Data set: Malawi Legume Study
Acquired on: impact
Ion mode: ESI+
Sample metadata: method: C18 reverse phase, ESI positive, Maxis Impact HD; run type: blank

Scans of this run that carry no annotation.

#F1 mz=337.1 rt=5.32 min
337.1   100 / 100.5   14 / 337.1   11 / 285.9   11 / 277.6   11 / 235.5   8 / 172.9   8 / 255.0   8 / 169.1   8 / 243.0   8 / 337.2   7 / 319.3   7 / 85.0   7 / 280.9   7 / 222.1   6 / 284.0   6 / 230.0   6 / 205.0   6 / 330.1   6 / 143.1   6 / 244.9   6 / 261.1   6 / 312.9   6 / 323.0   6 / 245.1   5 / 336.8   5 / 117.0   5 / 215.1   5

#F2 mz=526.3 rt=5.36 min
341.3   100 / 421.3   28 / 88.0   17 / 106.1   16 / 155.0   14 / 526.3   14 / 508.3   12 / 342.3   12 / 354.3   12 / 339.3   7 / 355.3   7 / 422.3   7 / 354.1   6 / 99.0   5 / 326.0   5 / 524.4   5 / 355.2   5 / 523.9   5 / 157.0   5 / 401.2   5 / 433.6   5 / 260.1   4 / 487.0   4 / 334.1   4 / 403.3   4 / 472.0   4 / 347.4   4 / 466.0   4

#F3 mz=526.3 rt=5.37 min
341.3   100 / 106.1   33 / 421.3   28 / 342.3   21 / 526.3   18 / 508.3   12 / 341.3   10 / 343.3   9 / 173.0   8 / 339.3   8 / 422.3   8 / 155.0   7 / 260.1   6 / 342.2   6 / 355.3   6 / 88.0   6 / 370.2   6 / 191.0   5 / 107.1   5 / 281.8   5 / 354.3   5 / 437.9   5 / 523.4   5 / 126.0   5 / 227.0   5 / 401.1   5 / 444.2   5 / 120.1   4

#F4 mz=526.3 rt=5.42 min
341.3   100 / 88.0   47 / 106.1   23 / 342.3   19 / 526.3   16 / 421.3   14 / 508.3   9 / 354.3   6 / 260.1   6 / 317.5   6 / 343.3   5 / 156.0   5 / 197.0   5 / 340.3   5 / 345.5   5 / 308.3   5 / 172.9   4 / 336.6   4 / 417.0   4 / 459.1   4 / 203.0   4 / 317.4   4 / 453.1   4 / 161.0   4 / 267.3   4 / 341.1   4 / 360.0   4 / 503.0   4

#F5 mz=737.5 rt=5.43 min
737.5   100 / 332.2   4 / 184.1   4 / 737.4   3 / 711.0   3 / 640.3   3 / 648.2   3 / 396.9   3 / 703.1   3 / 476.3   2 / 319.0   2 / 371.1   2 / 694.0   2 / 731.5   2 / 331.2   2 / 464.6   2 / 701.3   2 / 735.4   2 / 441.0   2 / 558.0   2 / 714.6   2 / 330.0   2 / 586.7   2 / 592.8   2 / 369.0   2 / 620.4   2 / 211.0   2 / 457.1   2

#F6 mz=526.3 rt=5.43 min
341.3   100 / 342.3   34 / 526.3   28 / 508.3   28 / 421.3   19 / 354.3   18 / 106.1   17 / 88.0   13 / 81.0   10 / 370.4   10 / 173.0   9 / 343.3   9 / 306.1   8 / 268.3   7 / 308.2   7 / 335.5   7 / 390.7   7 / 186.0   6 / 524.2   6 / 155.0   6 / 394.7   6 / 441.8   6 / 97.1   6 / 149.1   6 / 241.1   6 / 258.9   6 / 503.1   6 / 136.9   5

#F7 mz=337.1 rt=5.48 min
337.1   100 / 312.0   13 / 319.9   11 / 250.9   10 / 335.2   10 / 203.9   10 / 274.2   9 / 189.1   9 / 337.0   9 / 135.0   7 / 162.0   7 / 247.1   7 / 243.0   7 / 269.9   7 / 265.6   6 / 337.2   6 / 196.9   6 / 326.9   5 / 330.9   5 / 189.0   5 / 293.9   5 / 311.1   5 / 329.9   5 / 332.2   5

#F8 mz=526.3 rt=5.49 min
341.3   100 / 342.3   17 / 88.0   14 / 421.3   14 / 526.3   13 / 106.1   9 / 508.3   9 / 354.3   9 / 173.0   7 / 260.1   7 / 451.4   6 / 81.1   5 / 509.3   5 / 155.0   4 / 159.1   4 / 353.3   4 / 467.2   4 / 422.3   4 / 503.7   4 / 342.3   4 / 508.4   4 / 107.1   4 / 209.0   4 / 229.9   4 / 370.0   4 / 524.4   4 / 217.0   3 / 476.5   3

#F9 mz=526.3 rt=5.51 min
341.3   100 / 342.3   26 / 88.0   23 / 526.3   21 / 421.3   19 / 106.1   18 / 99.0   17 / 354.3   13 / 173.0   13 / 342.2   12 / 155.0   11 / 492.9   10 / 508.3   10 / 509.3   10 / 348.6   9 / 145.0   8 / 249.3   7 / 398.9   7 / 490.1   7 / 114.1   7 / 422.2   7 / 173.9   7 / 215.0   7 / 422.3   7 / 209.1   6 / 286.3   6 / 339.3   6 / 461.3   6

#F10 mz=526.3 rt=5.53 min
341.3   100 / 421.3   52 / 342.3   45 / 106.1   29 / 526.3   25 / 97.1   20 / 155.0   17 / 99.0   15 / 508.3   15 / 173.0   12 / 88.0   11 / 376.3   11 / 138.0   10 / 526.4   10 / 524.4   10 / 343.3   9 / 247.0   9 / 419.2   9 / 340.3   9 / 369.7   9 / 484.2   9 / 391.0   8 / 83.1   8 / 339.3   8 / 281.3   8 / 354.3   8 / 378.0   8 / 423.1   8

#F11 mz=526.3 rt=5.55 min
341.3   100 / 342.3   24 / 526.3   22 / 421.3   22 / 341.3   14 / 173.0   12 / 339.3   12 / 88.0   11 / 106.1   10 / 508.3   9 / 354.3   8 / 155.0   8 / 314.6   7 / 509.3   6 / 507.3   6 / 191.0   5 / 304.8   5 / 524.2   5 / 88.2   4 / 488.1   4 / 482.0   4 / 490.5   4 / 498.8   4 / 305.9   4 / 441.1   4 / 492.0   4 / 447.0   4 / 498.1   4

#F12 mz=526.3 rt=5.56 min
341.3   100 / 106.1   36 / 342.3   33 / 421.3   31 / 526.3   29 / 354.3   22 / 88.0   20 / 508.3   12 / 339.3   11 / 341.2   11 / 173.0   10 / 422.3   10 / 184.1   9 / 353.3   8 / 166.5   8 / 82.0   8 / 260.1   7 / 355.3   7 / 462.3   7 / 437.0   7 / 524.4   7 / 309.0   7 / 255.5   6 / 155.0   6 / 206.9   6 / 107.1   6 / 164.0   6 / 182.1   6

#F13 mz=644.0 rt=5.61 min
644.0   100 / 317.1   29 / 588.0   12 / 238.9   11 / 246.0   11 / 387.5   11 / 610.6   11 / 310.1   11 / 539.8   11 / 450.1   10 / 136.9   10 / 423.2   10 / 545.0   10 / 594.9   9 / 643.9   9 / 416.9   9 / 625.0   9 / 281.0   8 / 380.0   8 / 178.9   8 / 481.4   8 / 527.7   8 / 535.0   8 / 177.0   7 / 532.0   7 / 641.0   7 / 235.0   7 / 292.9   7

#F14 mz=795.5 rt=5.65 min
795.5   100 / 597.8   7 / 405.6   6 / 227.1   5 / 337.3   5 / 136.1   5 / 724.5   5 / 440.7   5 / 795.9   5 / 447.1   4 / 100.0   4 / 508.2   4 / 670.4   4 / 713.3   4 / 753.0   4 / 770.9   4 / 620.5   4 / 705.0   4 / 725.4   4 / 778.5   4 / 243.2   4 / 511.2   4 / 575.2   4 / 354.0   4 / 361.2   4 / 699.0   4 / 751.0   4 / 762.5   4

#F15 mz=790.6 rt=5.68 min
765.0   100 / 351.9   92 / 464.1   92 / 715.5   89 / 788.7   87 / 159.0   82 / 246.9   82 / 788.6   76 / 790.6   76 / 311.0   74 / 272.5   71 / 125.0   68 / 426.7   68 / 199.0   66 / 525.3   66 / 664.7   66 / 313.3   63 / 460.8   63 / 595.0   63 / 724.9   63 / 785.4   63 / 168.1   61 / 553.2   61 / 168.0   58 / 455.3   58 / 581.8   58 / 622.0   58 / 699.4   58

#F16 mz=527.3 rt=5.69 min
341.3   100 / 342.3   31 / 421.3   27 / 88.0   18 / 354.3   15 / 106.1   15 / 155.0   14 / 173.0   10 / 268.3   6 / 508.3   6 / 508.3   6 / 88.0   6 / 151.1   5 / 280.3   5 / 97.1   5 / 129.0   4 / 473.1   4 / 126.7   4 / 392.9   4 / 467.1   4 / 343.3   4 / 117.1   4 / 422.2   4 / 449.1   4 / 524.3   4 / 129.8   4 / 295.1   4 / 323.0   4

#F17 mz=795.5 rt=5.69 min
795.5   100 / 795.5   12 / 516.1   7 / 320.2   6 / 533.5   6 / 522.4   5 / 793.4   5 / 315.7   5 / 568.0   5 / 160.9   5 / 498.1   5 / 765.0   4 / 308.4   4 / 691.2   4 / 184.1   4 / 484.4   4 / 539.2   4 / 230.9   4 / 236.2   4 / 447.3   4 / 536.4   4 / 560.9   4 / 621.6   3 / 726.7   3 / 783.0   3 / 795.3   3 / 324.0   3 / 527.3   3

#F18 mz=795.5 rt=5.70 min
795.5   100 / 293.1   8 / 483.0   7 / 108.0   7 / 140.1   7 / 281.3   7 / 515.0   6 / 548.7   6 / 795.7   6 / 729.9   6 / 792.5   6 / 297.6   5 / 793.5   5 / 83.1   5 / 336.9   5 / 478.1   5 / 707.9   5 / 793.4   5 / 407.2   4 / 510.2   4 / 677.7   4 / 730.9   4 / 742.0   4 / 753.4   4 / 450.1   4 / 656.2   4 / 676.4   4 / 732.0   4

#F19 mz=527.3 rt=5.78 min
341.3   100 / 88.0   39 / 421.3   34 / 342.3   25 / 106.1   24 / 508.3   22 / 354.3   11 / 155.0   10 / 422.3   9 / 524.3   8 / 260.1   6 / 310.8   6 / 509.3   6 / 99.0   6 / 173.0   6 / 480.5   5 / 178.9   5 / 525.2   5 / 527.3   5 / 421.2   5 / 460.7   5 / 477.2   4 / 87.1   4 / 412.7   4 / 370.1   4 / 459.9   4 / 493.2   4 / 503.7   4

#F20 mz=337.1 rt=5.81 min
337.1   100 / 289.6   10 / 295.2   9 / 249.2   9 / 335.2   9 / 250.9   8 / 287.7   7 / 118.0   7 / 217.1   7 / 335.2   7 / 159.0   6 / 248.2   6 / 302.2   6 / 222.0   5 / 242.9   5 / 81.0   5

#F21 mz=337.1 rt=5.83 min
337.1   100 / 335.2   15 / 321.1   10 / 273.3   9 / 322.9   9 / 246.9   8 / 232.9   7 / 279.1   7 / 181.0   6 / 288.2   6 / 211.0   6 / 299.0   6 / 119.0   5 / 285.0   5 / 277.2   5 / 140.0   5 / 206.9   5 / 232.1   5 / 269.9   5 / 313.2   5 / 211.0   4

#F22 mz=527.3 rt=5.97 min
341.3   100 / 342.3   36 / 88.0   33 / 508.3   24 / 421.3   21 / 106.1   12 / 341.2   10 / 354.3   10 / 422.3   10 / 155.0   8 / 355.3   8 / 185.0   7 / 339.3   7 / 216.9   7 / 260.1   7 / 173.0   7 / 332.2   7 / 140.9   6 / 436.1   6 / 212.5   5 / 313.3   5 / 338.8   5 / 194.9   5 / 243.0   5 / 90.1   5 / 97.1   5 / 111.1   5 / 276.9   5

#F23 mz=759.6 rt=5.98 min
184.1   100 / 759.6   41 / 756.1   8 / 718.0   7 / 450.2   7 / 377.1   7 / 755.9   7 / 378.4   6 / 240.9   6 / 432.5   6 / 342.8   6 / 92.5   5 / 353.4   5 / 624.0   5 / 690.6   5 / 723.5   5 / 271.0   5 / 477.5   5 / 527.0   5 / 740.9   5 / 555.9   4 / 648.9   4 / 659.0   4 / 746.9   4 / 354.0   4 / 593.7   4 / 694.0   4 / 83.0   4

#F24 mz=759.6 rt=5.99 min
184.1   100 / 759.6   21 / 125.0   8 / 372.0   7 / 83.0   6 / 230.1   6 / 563.3   5 / 667.1   5 / 330.9   5 / 492.6   5 / 758.0   5 / 435.3   4 / 185.1   4 / 731.1   4 / 365.9   4 / 494.2   4 / 642.9   4 / 705.0   4 / 759.7   4 / 246.8   4 / 629.0   3 / 636.1   3 / 173.0   3 / 316.9   3 / 204.1   3 / 370.9   3 / 370.9   3 / 500.7   3

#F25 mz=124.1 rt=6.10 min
124.1   100 / 95.0   7

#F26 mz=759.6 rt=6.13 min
184.1   100 / 759.6   15 / 643.7   4 / 437.1   4 / 186.1   3 / 567.0   3 / 683.6   3 / 116.9   3 / 309.0   3 / 185.1   3 / 228.9   3 / 515.2   3 / 254.1   3 / 704.6   3 / 714.9   3 / 757.6   3 / 448.1   3 / 697.0   3 / 405.0   2 / 304.3   2 / 310.6   2 / 373.0   2 / 551.2   2 / 571.9   2 / 709.3   2 / 445.2   2 / 137.1   2 / 541.1   2

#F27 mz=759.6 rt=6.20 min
184.1   100 / 759.6   11 / 185.1   10 / 125.0   8 / 122.8   6 / 184.0   5 / 570.3   4 / 191.1   4 / 274.9   4 / 264.1   3 / 495.2   3 / 572.8   3 / 733.2   3 / 143.0   3 / 211.1   3 / 701.9   3 / 91.1   3 / 488.8   3 / 496.9   3 / 277.5   3 / 313.3   3 / 714.0   3 / 717.5   3 / 477.9   3 / 703.8   3 / 711.0   3 / 326.3   3 / 339.0   3

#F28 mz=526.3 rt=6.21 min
341.3   100 / 88.0   27 / 421.3   27 / 106.1   23 / 342.3   21 / 526.3   15 / 354.3   15 / 508.3   13 / 173.0   13 / 260.1   9 / 422.3   7 / 95.1   6 / 99.0   6 / 335.4   6 / 509.3   5 / 409.2   5 / 89.0   5 / 354.3   5 / 448.3   5 / 355.3   4 / 339.3   4 / 524.4   4 / 526.5   4 / 321.5   4 / 508.2   4 / 526.6   4 / 365.1   4 / 515.9   4

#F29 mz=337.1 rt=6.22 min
337.1   100 / 316.7   10 / 304.5   10 / 332.1   10 / 244.1   9 / 275.0   9 / 301.1   8 / 283.0   8 / 311.2   8 / 208.0   7 / 245.6   7 / 180.9   7 / 183.2   7 / 270.1   6 / 300.5   6 / 312.2   6 / 337.0   6 / 239.1   6 / 331.2   6 / 332.0   6 / 337.2   6 / 110.0   5 / 296.1   5 / 313.2   5 / 337.2   5 / 309.8   5

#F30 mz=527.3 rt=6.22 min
341.3   100 / 342.3   36 / 106.1   23 / 421.3   23 / 508.3   19 / 88.0   18 / 155.0   14 / 173.0   10 / 260.1   10 / 99.0   9 / 354.3   8 / 527.3   8 / 422.3   8 / 97.1   6 / 509.3   6 / 527.4   5 / 165.0   5 / 333.4   5 / 285.3   4 / 374.1   4 / 426.3   4 / 495.5   4 / 273.0   4 / 87.0   4 / 255.4   4 / 497.1   4 / 527.3   4 / 125.0   4
